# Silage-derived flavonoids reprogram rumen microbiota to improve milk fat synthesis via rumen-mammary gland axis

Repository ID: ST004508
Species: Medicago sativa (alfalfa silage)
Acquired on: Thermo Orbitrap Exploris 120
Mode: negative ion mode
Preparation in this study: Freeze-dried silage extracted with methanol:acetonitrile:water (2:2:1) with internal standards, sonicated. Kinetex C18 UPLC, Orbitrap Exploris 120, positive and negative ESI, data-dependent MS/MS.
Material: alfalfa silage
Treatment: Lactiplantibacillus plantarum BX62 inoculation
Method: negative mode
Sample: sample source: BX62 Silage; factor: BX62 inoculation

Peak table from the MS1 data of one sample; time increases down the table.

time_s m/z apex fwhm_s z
176 233.1384 4.9e6 4 -
176 244.1180 3.2e6 5 -
176 527.1288 2.2e6 6 1
176 510.1862 1.9e6 3 -
176 433.1696 1.6e6 4 -
176 341.1013 1.4e6 3 -
176 763.2058 1.3e6 4 -
176 313.1068 7.6e6 3 -
176 343.1170 6.3e6 3 1
176 325.1064 2.6e6 3 -
176 241.1070 2.6e6 3 -
176 452.1178 1.5e6 3 -
176 555.1830 1.4e6 4 1
176 325.0559 1.3e6 5 -
176 555.2794 1.2e6 3 -
176 607.1649 1.2e6 4 -
176 449.0952 1.2e6 6 -
176 505.1812 1.1e6 7 -
176 301.1068 1.1e6 4 -
176 704.6765 9.6e5 2 -
176 679.2122 7.7e6 3 1
176 527.1536 7.2e6 3 1
176 567.1337 6.7e6 4 1
176 425.0991 5.4e6 4 1
176 307.0844 4.5e6 5 -
176 707.1806 2.1e6 3 1
176 667.1490 1.8e6 3 1
176 479.1532 1.6e6 4 -
176 238.0710 1.1e6 8 -
177 337.0915 4.5e6 7 1
177 1033.7079 3.1e6 3 2
177 378.1581 2.2e6 3 -
177 779.2515 2.1e6 3 1
177 688.1612 1.9e6 3 2
177 403.1012 1.5e6 4 -
177 681.6561 1.3e6 3 -
177 236.9485 1.2e6 4 -
177 691.2360 1.2e6 3 -
177 665.1989 1.2e6 5 -
177 863.2586 1.1e6 4 -
177 386.1802 9.9e5 5 -
177 693.2493 9.5e5 3 -
177 626.2215 3.8e6 3 -
177 377.1590 3.8e6 3 -
177 615.2078 3.6e6 4 1
177 696.1587 3.4e6 3 2
177 601.2285 3.3e6 6 1
177 371.2170 2.8e6 3 -
177 739.2567 1.2e6 4 1
177 359.1117 2.4e6 3 -
177 535.2182 2.0e6 2 -
177 373.1268 1.6e6 3 -
177 415.1012 1.5e6 3 -
177 681.2341 1.5e6 5 -
177 935.2784 1.3e6 3 -
177 364.1419 1.1e6 4 -
177 208.0366 1.0e6 2 -
178 639.1176 4.6e6 3 1
178 677.1801 3.8e6 3 1
178 634.2854 2.7e6 3 1
178 427.1126 2.4e6 5 -
178 553.2059 1.2e6 4 -
178 891.3160 1.1e6 4 1
178 905.2947 1.0e6 4 -
178 275.1487 1.0e6 9 -
178 461.1071 3.7e6 3 1
178 247.1175 3.2e6 5 -
178 677.2427 2.8e6 3 1
178 1018.2012 2.4e6 4 2
178 336.0167 1.9e6 4 -
178 493.1151 1.6e6 4 -
178 435.1642 1.4e6 3 -
178 296.0513 1.1e6 12 -
178 299.0547 1.1e6 6 -
179 137.0182 8.1e6 3 -
179 537.1230 7.3e6 5 1
179 540.1602 5.0e6 6 1
179 359.1482 4.8e6 3 1
179 340.0781 4.6e6 4 2
179 595.1661 3.8e6 4 -
179 681.1635 3.7e6 5 1
179 195.0291 3.7e6 2 -
179 374.1220 2.6e6 3 -
179 231.0766 2.4e6 11 -
179 379.0651 2.4e6 2 -
179 288.1440 2.3e6 4 -
179 500.1410 1.1e6 3 -
179 347.1231 1.1e6 3 -
179 417.1538 9.8e5 4 -
179 316.1387 9.5e5 4 -
179 389.0064 5.3e6 6 1
179 264.1263 3.9e6 3 -
179 516.2221 2.9e6 3 1
179 1003.6971 2.7e6 4 2
179 487.1697 2.1e6 4 -
179 172.0973 1.7e6 5 -
179 543.1239 1.6e6 4 -
179 554.2141 1.6e6 3 -
179 512.1653 1.6e6 4 -
179 205.1223 1.3e6 3 -
179 248.0916 1.1e6 4 -
179 215.0815 1.1e6 8 -
179 454.2064 1.1e6 2 -
179 555.2195 1.0e6 5 -
179 315.0983 1.0e6 2 -
179 291.1801 9.7e5 5 -
179 988.1910 2.5e6 4 2
179 227.1279 2.4e6 7 -
179 269.0441 2.2e6 4 -
179 570.2066 1.8e6 4 -
179 507.1965 1.7e6 3 -
179 319.0831 1.1e6 3 -
180 261.0869 6.9e6 7 -
180 484.2534 5.1e6 3 1
180 431.0964 3.5e6 3 1
180 299.1598 2.6e6 4 -
180 703.1337 2.4e6 5 1
180 321.1179 2.1e6 9 -
180 527.2835 1.9e6 2 -
180 318.1365 1.9e6 3 -
180 242.1026 1.6e6 4 -
180 601.1527 1.3e6 6 1
180 930.1859 1.3e6 3 -
180 771.1934 9.6e5 1 -
180 548.2263 3.4e6 4 1
180 201.1024 2.6e6 6 -
180 361.0548 2.4e6 3 1
180 697.1960 2.3e6 5 1
180 305.0770 2.2e6 5 -
180 277.0817 2.1e6 7 -
180 288.1805 1.6e6 3 -
180 225.0393 1.4e6 3 -
180 209.0809 1.3e6 5 -
180 859.2899 1.3e6 3 -
180 409.1121 1.2e6 3 -
180 945.6940 1.2e6 3 -
180 445.2420 1.1e6 2 -
180 523.2288 1.1e6 2 -
180 951.2747 1.1e6 4 -
180 119.0497 1.1e6 4 -
180 253.0705 3.5e6 5 -
180 285.1337 2.9e6 4 -
180 178.9976 2.4e6 7 -
180 96.9596 2.4e6 51 -
180 494.1548 2.3e6 3 -
180 283.1304 2.1e6 3 -
180 377.1804 2.0e6 5 -
180 475.1343 1.8e6 4 -
180 239.0548 1.6e6 5 -
180 637.1744 1.4e6 8 -
180 535.1805 1.4e6 3 -
180 346.1854 1.2e6 4 -
180 598.1856 1.2e6 2 -
180 373.0909 1.2e6 8 -
180 740.3473 1.1e6 2 -
180 543.1603 1.0e6 3 -
180 657.2373 1.0e6 3 -
180 313.0318 1.0e6 3 -
180 449.1432 9.9e5 3 -
180 647.1871 9.7e5 4 -
180 133.0687 9.7e5 7 -
180 291.0610 9.7e5 15 -
181 819.2319 7.1e6 4 1
181 357.0961 5.6e6 5 1
181 377.2163 4.0e6 5 1
181 329.0897 3.8e6 5 -
181 793.3368 3.5e6 3 1
181 443.1072 2.0e6 4 1
181 364.1974 1.8e6 3 -
181 653.1700 1.7e6 3 -
181 207.0653 1.4e6 3 -
181 362.1260 1.4e6 4 -
181 305.1593 1.3e6 8 -
181 302.1591 1.2e6 4 -
181 704.1751 1.0e6 2 2
181 437.0500 1.0e6 3 -
181 667.3055 9.6e5 3 -
181 153.0100 4.9e6 4 -
181 199.0967 4.9e6 3 -
181 311.0573 3.8e6 3 2
181 436.0810 3.6e6 3 2
181 563.2689 2.9e6 6 -
181 433.1489 1.6e6 4 -
181 221.0446 1.5e6 5 -
181 283.1174 1.5e6 10 -
181 99.0083 1.3e6 4 -
181 873.1699 1.2e6 4 -
181 178.0264 1.1e6 2 -
181 465.1020 1.1e6 3 -
181 913.2118 1.1e6 2 -
181 134.0369 1.1e6 2 -
181 303.1435 9.8e5 13 -
181 359.1235 9.7e5 2 -
181 593.1866 9.6e5 4 -
181 346.1313 4.6e6 3 1
181 331.0444 3.8e6 3 -
181 153.0077 2.7e6 6 -
181 303.0979 2.5e6 3 -
181 327.0857 2.0e6 7 -
181 709.2701 1.2e6 5 -
